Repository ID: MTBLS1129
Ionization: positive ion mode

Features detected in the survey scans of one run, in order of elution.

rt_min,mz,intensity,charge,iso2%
4.51,316.054,1.9e4,-,-
4.51,198.940,1.7e4,-,-
4.51,188.919,1.3e4,-,-
4.51,318.879,1.2e4,-,-
4.51,101.949,9.9e3,-,-
4.51,151.034,8.3e3,-,-
4.51,273.955,7.5e3,-,-
4.52,272.936,9.2e3,-,-
4.52,927.216,3.6e3,-,-
4.53,353.146,4.1e3,-,-
4.53,257.975,3.8e3,-,-
4.54,181.121,4.5e3,-,-
4.56,557.220,1.2e4,1,-
4.57,177.949,4.2e3,-,-
4.58,257.979,3.7e3,-,-
4.61,758.568,4.2e3,-,-
4.61,256.954,3.8e3,-,-
4.62,367.136,6.6e3,-,-
4.65,250.177,9.4e3,1,-
4.67,301.074,4.8e3,-,-
4.67,257.975,3.9e3,-,-
4.69,758.569,3.9e3,-,-
4.70,271.188,1.1e4,-,-
4.70,126.994,5.0e3,-,-
4.71,247.176,5.0e3,-,-
4.71,273.951,3.6e3,-,-
4.72,272.933,8.5e3,-,-
4.72,282.903,3.9e3,-,-
4.74,292.150,2.0e4,1,-
4.74,603.534,3.8e3,1,-
4.77,257.975,3.6e3,-,-
4.77,156.041,1.0e4,-,-
4.77,82.014,6.7e3,-,-
4.77,147.035,4.3e3,-,-
4.77,255.010,3.8e3,-,-
4.78,236.999,5.8e3,-,-
4.78,359.289,4.5e3,-,-
4.78,257.979,3.9e3,-,-
4.78,206.189,3.6e3,-,-
4.79,260.169,6.2e3,-,-
4.79,90.506,4.8e3,-,-
4.79,273.955,3.6e3,-,-
4.79,320.294,5.0e3,-,-
4.80,272.936,8.9e3,-,-
4.82,255.942,1.3e4,-,-
4.82,177.954,4.3e3,-,-
4.83,353.157,7.0e3,-,-
4.84,255.945,1.4e4,-,-
4.86,309.131,1.7e4,1,-
4.86,365.275,7.8e3,1,-
4.86,240.232,5.4e3,-,-
4.86,343.294,5.3e3,-,-
4.86,237.002,5.0e3,-,-
4.87,255.153,3.8e3,-,-
4.87,255.157,3.9e3,-,-
4.88,272.933,9.1e3,-,-
4.88,257.979,3.8e3,-,-
4.89,130.966,2.8e4,-,-
4.89,219.896,3.9e3,-,-
4.89,350.140,4.8e3,-,-
4.90,299.183,3.4e4,1,-
4.90,274.442,2.8e4,-,-
4.90,256.954,4.1e3,-,-
4.91,272.936,9.0e3,-,-
4.91,301.286,5.9e3,-,-
4.93,177.952,4.2e3,-,-
4.93,318.296,4.1e3,-,-
4.94,282.903,4.5e3,-,-
4.94,257.975,4.0e3,-,-
4.95,219.899,3.8e3,-,-
4.96,344.223,6.4e3,-,-
4.97,616.176,3.1e4,1,7
4.98,229.140,4.4e3,-,-
4.98,288.287,1.4e4,1,-
4.98,82.014,6.7e3,-,-
4.98,385.301,6.2e3,-,-
4.99,245.077,5.7e3,-,-
5.00,177.954,4.1e3,-,-
5.01,255.942,1.4e4,-,-
5.01,362.890,3.3e4,-,-
5.01,88.952,2.0e4,-,-
5.01,318.878,1.3e4,-,-
5.01,231.907,9.5e3,-,-
5.01,316.931,8.7e3,-,-
5.01,280.095,5.9e3,-,-
5.01,100.112,5.3e3,-,-
5.01,77.038,3.9e3,-,-
5.01,216.950,3.8e3,-,-
5.02,239.966,9.5e3,-,-
5.02,257.979,3.9e3,-,-
5.02,254.246,9.7e3,-,-
5.03,255.945,1.6e4,-,-
5.04,126.990,5.6e3,-,-
5.04,260.238,4.3e3,-,-
5.06,257.975,3.6e3,-,-
5.06,158.960,1.2e4,-,-
5.08,272.933,9.0e3,-,-
5.09,168.024,4.3e3,-,-
5.09,443.231,4.2e3,1,-
5.10,244.264,7.5e3,-,-
5.10,236.999,5.4e3,-,-
5.10,282.903,4.1e3,-,-
5.11,215.158,3.4e4,1,-
5.11,535.205,1.6e4,1,102
5.11,318.106,1.2e4,1,47
5.11,256.954,4.1e3,-,-
5.12,603.535,3.9e3,-,-
5.13,185.114,7.6e3,-,-
5.13,208.943,6.8e3,1,-
5.13,231.904,6.8e3,-,-
5.14,73.532,4.9e3,-,-
5.16,214.252,1.5e4,-,-
5.16,218.151,5.8e3,-,-
5.16,219.896,3.7e3,-,-
5.16,350.985,6.7e3,-,-
5.16,327.009,3.8e3,-,-
5.17,348.990,6.9e3,-,-
5.17,231.907,6.7e3,-,-
5.17,251.000,3.9e3,-,-
5.18,255.945,1.4e4,-,-
5.18,219.899,3.6e3,-,-
5.18,419.241,4.6e3,-,-
5.18,257.975,3.9e3,-,-
5.19,327.177,3.6e3,-,-
5.19,480.353,1.3e4,1,-
5.19,256.299,7.7e3,-,-
5.19,289.104,4.5e3,-,-
5.20,462.342,1.6e4,1,-
5.20,484.322,3.9e3,-,-
5.21,184.002,1.5e4,-,-
5.21,228.267,6.1e3,-,-
5.22,282.903,4.1e3,-,-
5.22,215.092,5.6e3,-,-
5.22,231.253,5.6e3,-,-
5.27,272.936,9.0e3,-,-
5.27,238.216,7.3e3,-,-
5.28,839.662,8.6e3,-,-
5.28,462.341,7.9e3,-,-
5.28,847.256,5.7e3,-,-
5.28,846.851,4.6e3,-,-
5.29,839.463,1.1e4,-,-
5.29,839.263,8.0e3,1,-
5.29,839.867,5.9e3,-,-
5.29,847.451,4.5e3,-,-
5.29,839.065,4.1e3,-,-
5.29,840.063,3.8e3,-,-
5.29,847.049,5.9e3,-,-
5.29,237.002,5.1e3,-,-
5.30,256.954,4.2e3,-,-
5.32,174.127,2.3e4,1,-
5.32,298.274,7.0e3,-,-
5.33,167.548,4.7e3,-,-
5.33,282.907,3.7e3,-,-
5.34,627.535,4.4e3,-,-
5.34,255.010,3.6e3,-,-
5.34,324.235,1.7e4,1,-
5.34,168.028,4.9e3,-,-
5.36,272.933,9.1e3,-,-
5.37,218.151,5.6e3,-,-
5.41,437.193,2.7e4,1,4
5.41,464.358,1.6e4,1,-
5.41,415.212,8.5e3,1,-
5.41,453.166,8.4e3,1,-
5.41,461.272,5.4e3,-,-
5.42,514.319,4.1e3,1,-
5.42,255.010,4.0e3,-,-
5.43,268.264,6.0e3,-,-
5.44,429.368,2.5e4,1,-
5.44,346.197,2.2e4,1,-
5.45,159.076,1.3e4,-,-
5.45,325.139,1.2e4,1,-
5.45,307.129,1.1e4,-,-
5.45,482.323,8.8e3,-,-
5.45,459.633,7.4e3,-,-
5.45,521.216,7.3e3,1,-
5.45,538.211,4.0e3,1,-
5.45,230.122,7.3e3,-,-
5.46,257.979,3.7e3,-,-
5.47,288.197,2.5e4,1,5
5.49,337.234,5.7e3,-,-
5.49,168.025,4.7e3,-,-
5.49,395.326,4.2e3,-,-
5.49,293.209,6.6e3,-,-
5.50,468.309,8.9e3,-,-
5.50,627.534,4.6e3,1,-
5.51,457.231,1.5e4,1,-
5.51,362.888,2.8e4,-,-
5.51,88.952,2.1e4,-,-
5.51,241.980,2.0e4,-,-
5.51,318.879,1.3e4,-,-
5.51,231.908,9.8e3,-,-
5.51,273.954,5.3e3,-,-
5.51,77.038,5.1e3,-,-
5.51,259.992,4.0e3,-,-
5.52,539.209,1.5e4,1,-
5.52,310.233,1.4e4,-,-
5.52,603.535,4.6e3,-,-
5.53,237.002,5.0e3,-,-
5.54,531.266,1.1e4,1,-
5.54,258.278,7.6e3,-,-
